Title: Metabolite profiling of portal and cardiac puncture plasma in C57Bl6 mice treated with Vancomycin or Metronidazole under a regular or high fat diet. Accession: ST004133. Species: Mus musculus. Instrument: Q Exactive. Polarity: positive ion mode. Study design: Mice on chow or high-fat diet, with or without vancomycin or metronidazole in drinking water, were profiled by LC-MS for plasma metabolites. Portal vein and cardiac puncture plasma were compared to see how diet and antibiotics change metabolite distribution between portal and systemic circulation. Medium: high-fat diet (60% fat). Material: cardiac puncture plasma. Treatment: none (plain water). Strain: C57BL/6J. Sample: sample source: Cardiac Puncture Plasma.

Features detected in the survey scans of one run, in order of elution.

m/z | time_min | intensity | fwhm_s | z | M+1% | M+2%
155.069 | 1.92 | 2.5e6 | 5 | 1 | 10 | -
269.173 | 1.92 | 1.9e6 | 2 | 1 | 15 | -
294.189 | 1.92 | 1.5e6 | 2 | - | - | -
283.188 | 1.92 | 1.5e6 | 2 | 1 | 18 | -
380.334 | 1.92 | 1.4e6 | 2 | 1 | 27 | -
248.147 | 1.92 | 1.4e6 | 2 | - | - | -
195.101 | 1.92 | 1.3e6 | 5 | - | - | -
139.075 | 1.92 | 1.2e6 | 3 | - | - | -
394.350 | 1.92 | 1.1e6 | 2 | 1 | 19 | -
313.160 | 1.92 | 1.0e6 | 3 | - | - | -
408.365 | 1.92 | 1.0e6 | 2 | 1 | 23 | -
177.090 | 1.92 | 8.5e5 | 5 | - | - | -
299.145 | 1.92 | 6.8e5 | 2 | - | - | -
247.189 | 1.92 | 6.7e5 | 2 | - | - | -
669.456 | 1.92 | 5.1e5 | 2 | - | - | -
127.075 | 1.92 | 4.8e5 | 6 | - | - | -
344.130 | 1.92 | 4.8e5 | 2 | - | - | -
215.163 | 1.92 | 3.8e5 | 2 | - | - | -
540.231 | 1.92 | 3.6e5 | 3 | - | - | -
377.323 | 1.92 | 3.5e5 | 1 | - | - | -
216.130 | 1.92 | 2.9e5 | 1 | - | - | -
391.339 | 1.92 | 2.8e5 | 2 | - | - | -
226.106 | 1.92 | 2.4e5 | 4 | - | - | -
512.200 | 1.92 | 2.4e5 | 2 | - | - | -
389.167 | 1.92 | 2.1e5 | 2 | - | - | -
436.396 | 1.92 | 2.0e5 | 2 | - | - | -
244.189 | 1.92 | 2.2e6 | 3 | - | - | -
289.162 | 1.92 | 2.0e6 | 2 | 1 | 19 | -
137.059 | 1.92 | 1.9e6 | 2 | - | - | -
243.121 | 1.92 | 1.9e6 | 5 | - | - | -
755.553 | 1.92 | 1.7e6 | 2 | 1 | 42 | 14
76.272 | 1.92 | 1.6e6 | 2 | - | - | -
389.151 | 1.92 | 1.4e6 | 2 | 1 | 20 | 20
183.101 | 1.92 | 1.1e6 | 7 | - | - | -
424.360 | 1.92 | 8.9e5 | 2 | - | - | -
76.271 | 1.92 | 8.6e5 | 2 | - | - | -
253.118 | 1.92 | 8.5e5 | 2 | - | - | -
756.627 | 1.92 | 8.4e5 | 2 | 1 | 53 | -
559.170 | 1.92 | 7.4e5 | 2 | - | - | -
386.140 | 1.92 | 6.1e5 | 2 | - | - | -
347.158 | 1.92 | 5.7e5 | 3 | - | - | -
175.147 | 1.92 | 5.6e5 | 2 | - | - | -
708.445 | 1.92 | 5.4e5 | 2 | - | - | -
782.643 | 1.92 | 5.3e5 | 2 | 1 | 53 | -
508.205 | 1.92 | 5.3e5 | 3 | - | - | -
76.384 | 1.92 | 5.1e5 | 2 | - | - | -
205.106 | 1.92 | 5.0e5 | 2 | - | - | -
436.230 | 1.92 | 4.8e5 | 2 | - | - | -
462.264 | 1.92 | 4.8e5 | 2 | - | - | -
306.189 | 1.92 | 4.7e5 | 2 | - | - | -
344.093 | 1.92 | 4.3e5 | 2 | - | - | -
496.418 | 1.92 | 4.1e5 | 2 | - | - | -
285.129 | 1.92 | 3.6e5 | 3 | - | - | -
109.064 | 1.92 | 3.6e5 | 5 | - | - | -
328.318 | 1.92 | 3.6e5 | 2 | - | - | -
183.077 | 1.92 | 3.2e5 | 2 | - | - | -
783.583 | 1.92 | 3.1e5 | 1 | - | - | -
673.280 | 1.92 | 3.0e5 | 2 | - | - | -
76.383 | 1.92 | 2.7e5 | 2 | - | - | -
219.158 | 1.92 | 2.5e5 | 2 | - | - | -
359.121 | 1.92 | 2.5e5 | 2 | - | - | -
298.272 | 1.92 | 2.4e5 | 2 | - | - | -
171.064 | 1.92 | 2.4e5 | 23 | - | - | -
240.194 | 1.92 | 2.3e5 | 1 | - | - | -
254.210 | 1.92 | 2.2e5 | 2 | - | - | -
718.575 | 1.92 | 2.2e5 | 2 | - | - | -
370.329 | 1.92 | 2.1e5 | 1 | - | - | -
235.152 | 1.92 | 2.0e5 | 1 | - | - | -
352.303 | 1.92 | 2.0e5 | 1 | - | - | -
512.412 | 1.92 | 1.9e5 | 2 | - | - | -
313.116 | 1.92 | 1.8e5 | 3 | - | - | -
333.142 | 1.93 | 2.8e6 | 2 | 1 | 20 | -
402.085 | 1.93 | 2.0e6 | 2 | 1 | 17 | -
153.090 | 1.93 | 1.8e6 | 9 | - | - | -
263.147 | 1.93 | 1.7e6 | 3 | - | - | -
700.566 | 1.93 | 1.5e6 | 2 | 1 | 45 | -
784.659 | 1.93 | 1.3e6 | 2 | 1 | 50 | -
234.132 | 1.93 | 1.3e6 | 2 | - | - | -
361.137 | 1.93 | 1.2e6 | 3 | - | - | -
256.225 | 1.93 | 1.1e6 | 2 | 1 | 20 | -
438.376 | 1.93 | 8.0e5 | 2 | - | - | -
738.527 | 1.93 | 7.7e5 | 2 | 1 | 43 | -
452.391 | 1.93 | 7.2e5 | 2 | - | - | -
280.173 | 1.93 | 6.9e5 | 2 | - | - | -
302.230 | 1.93 | 6.4e5 | 2 | - | - | -
482.402 | 1.93 | 6.0e5 | 2 | - | - | -
212.090 | 1.93 | 5.6e5 | 4 | - | - | -
326.303 | 1.93 | 5.4e5 | 3 | - | - | -
358.109 | 1.93 | 4.5e5 | 2 | - | - | -
370.059 | 1.93 | 4.4e5 | 2 | - | - | -
345.142 | 1.93 | 4.3e5 | 3 | - | - | -
734.571 | 1.93 | 4.1e5 | 2 | - | - | -
197.152 | 1.93 | 4.1e5 | 2 | - | - | -
468.386 | 1.93 | 4.0e5 | 2 | - | - | -
287.194 | 1.93 | 3.9e5 | 3 | - | - | -
363.308 | 1.93 | 3.9e5 | 2 | - | - | -
244.225 | 1.93 | 3.7e5 | 2 | - | - | -
152.070 | 1.93 | 3.3e5 | 8 | - | - | -
526.429 | 1.93 | 3.3e5 | 2 | - | - | -
206.101 | 1.93 | 3.3e5 | 1 | - | - | -
200.163 | 1.93 | 3.1e5 | 3 | - | - | -
353.229 | 1.93 | 3.0e5 | 2 | - | - | -
728.597 | 1.93 | 3.0e5 | 2 | - | - | -
466.407 | 1.93 | 2.8e5 | 2 | - | - | -
645.286 | 1.93 | 2.8e5 | 2 | - | - | -
363.152 | 1.93 | 2.7e5 | 2 | - | - | -
511.346 | 1.93 | 2.6e5 | 2 | - | - | -
319.126 | 1.93 | 2.6e5 | 1 | - | - | -
335.219 | 1.93 | 2.5e5 | 2 | - | - | -
111.080 | 1.93 | 2.5e5 | 2 | - | - | -
201.147 | 1.93 | 2.5e5 | 1 | - | - | -
249.132 | 1.93 | 2.4e5 | 2 | - | - | -
190.143 | 1.93 | 2.3e5 | 3 | - | - | -
494.226 | 1.93 | 2.0e5 | 3 | - | - | -
360.161 | 1.93 | 1.7e5 | 2 | - | - | -
211.168 | 1.93 | 1.2e6 | 2 | - | - | -
163.132 | 1.93 | 1.1e6 | 24 | - | - | -
193.158 | 1.93 | 9.9e5 | 2 | - | - | -
242.210 | 1.93 | 9.5e5 | 3 | - | - | -
394.219 | 1.93 | 7.8e5 | 3 | 1 | 21 | -
167.069 | 1.93 | 7.2e5 | 7 | - | - | -
216.195 | 1.93 | 5.8e5 | 3 | - | - | -
342.064 | 1.93 | 5.6e5 | 3 | - | - | -
377.168 | 1.93 | 4.8e5 | 3 | - | - | -
346.145 | 1.93 | 4.6e5 | 2 | - | - | -
416.200 | 1.93 | 3.7e5 | 2 | - | - | -
279.091 | 1.93 | 3.4e5 | 2 | - | - | -
540.444 | 1.93 | 2.7e5 | 2 | - | - | -
514.280 | 1.93 | 2.1e5 | 2 | - | - | -
200.091 | 1.93 | 1.8e5 | 5 | - | - | -
229.178 | 1.93 | 1.8e5 | 3 | - | - | -
472.224 | 1.93 | 1.8e5 | 2 | - | - | -
347.219 | 1.94 | 1.3e6 | 2 | - | - | -
222.051 | 1.94 | 1.2e6 | 4 | - | - | -
71.085 | 1.94 | 1.2e6 | 3 | - | - | -
668.453 | 1.94 | 1.1e6 | 2 | - | - | -
246.058 | 1.94 | 9.1e5 | 2 | - | - | -
173.116 | 1.94 | 7.7e5 | 10 | - | - | -
216.158 | 1.94 | 5.1e5 | 2 | - | - | -
232.042 | 1.94 | 5.0e5 | 1 | - | - | -
300.287 | 1.94 | 4.9e5 | 2 | - | - | -
531.307 | 1.94 | 4.7e5 | 3 | - | - | -
261.131 | 1.94 | 4.1e5 | 4 | - | - | -
154.085 | 1.94 | 4.0e5 | 3 | - | - | -
256.189 | 1.94 | 3.6e5 | 3 | - | - | -
172.169 | 1.94 | 3.3e5 | 2 | - | - | -
224.184 | 1.94 | 3.2e5 | 4 | - | - | -
244.124 | 1.94 | 3.2e5 | 5 | - | - | -
212.163 | 1.94 | 2.9e5 | 2 | - | - | -
115.075 | 1.94 | 2.8e5 | 4 | - | - | -
242.173 | 1.94 | 2.7e5 | 4 | - | - | -
199.036 | 1.94 | 2.2e5 | 2 | - | - | -
186.148 | 1.94 | 2.2e5 | 3 | - | - | -
258.058 | 1.94 | 1.4e6 | 2 | - | - | -
496.270 | 1.94 | 7.1e5 | 3 | 1 | 27 | -
167.106 | 1.94 | 6.3e5 | 10 | - | - | -
288.215 | 1.94 | 5.5e5 | 3 | - | - | -
274.199 | 1.94 | 3.9e5 | 3 | - | - | -
230.174 | 1.94 | 3.9e5 | 2 | - | - | -
683.127 | 1.94 | 2.6e5 | 4 | - | - | -
202.143 | 1.94 | 1.9e5 | 4 | - | - | -
87.080 | 1.95 | 4.9e5 | 4 | - | - | -
304.297 | 1.95 | 4.9e5 | 5 | - | - | -
279.230 | 1.95 | 3.7e5 | 3 | - | - | -
111.020 | 1.95 | 3.5e5 | 3 | - | - | -
265.080 | 1.95 | 2.4e5 | 4 | - | - | -
132.530 | 1.95 | 2.0e5 | 3 | - | - | -
140.999 | 1.95 | 4.4e5 | 6 | - | - | -
83.060 | 1.95 | 8.8e5 | 4 | - | - | -
262.178 | 1.95 | 4.1e5 | 5 | - | - | -
332.328 | 1.95 | 3.9e5 | 5 | - | - | -
131.533 | 1.95 | 3.6e5 | 3 | - | - | -
645.138 | 1.95 | 2.3e5 | 2 | - | - | -
278.158 | 1.95 | 2.0e5 | 4 | - | - | -
184.132 | 1.95 | 1.9e5 | 3 | - | - | -
728.162 | 1.95 | 1.7e5 | 2 | - | - | -
286.210 | 1.96 | 6.4e5 | 5 | - | - | -
170.117 | 1.96 | 2.6e5 | 3 | - | - | -
73.064 | 1.96 | 1.9e5 | 3 | - | - | -
112.017 | 1.96 | 1.7e5 | 3 | - | - | -
682.121 | 1.96 | 4.8e5 | 3 | - | - | -
105.090 | 1.96 | 4.1e5 | 4 | - | - | -
140.106 | 1.96 | 3.9e5 | 9 | - | - | -
283.173 | 1.96 | 3.5e5 | 12 | - | - | -
344.225 | 1.96 | 2.9e5 | 14 | - | - | -
219.021 | 1.96 | 2.8e5 | 3 | - | - | -
207.158 | 1.97 | 2.0e6 | 5 | 1 | 12 | -
244.062 | 1.97 | 1.0e6 | 5 | 1 | 12 | -
232.068 | 1.97 | 5.8e5 | 6 | - | - | -
269.184 | 1.97 | 4.5e5 | 4 | - | - | -
233.075 | 1.97 | 3.3e5 | 5 | - | - | -
131.106 | 1.97 | 3.1e5 | 4 | - | - | -
131.117 | 1.97 | 2.0e5 | 3 | - | - | -
113.034 | 1.97 | 1.9e5 | 4 | - | - | -
240.151 | 1.97 | 1.9e5 | 12 | - | - | -
74.096 | 1.97 | 1.0e6 | 2 | - | - | -
145.060 | 1.97 | 3.6e5 | 3 | - | - | -
206.065 | 1.97 | 3.5e5 | 4 | - | - | -
190.085 | 1.97 | 1.7e5 | 4 | - | - | -
334.073 | 1.98 | 2.1e5 | 4 | - | - | -
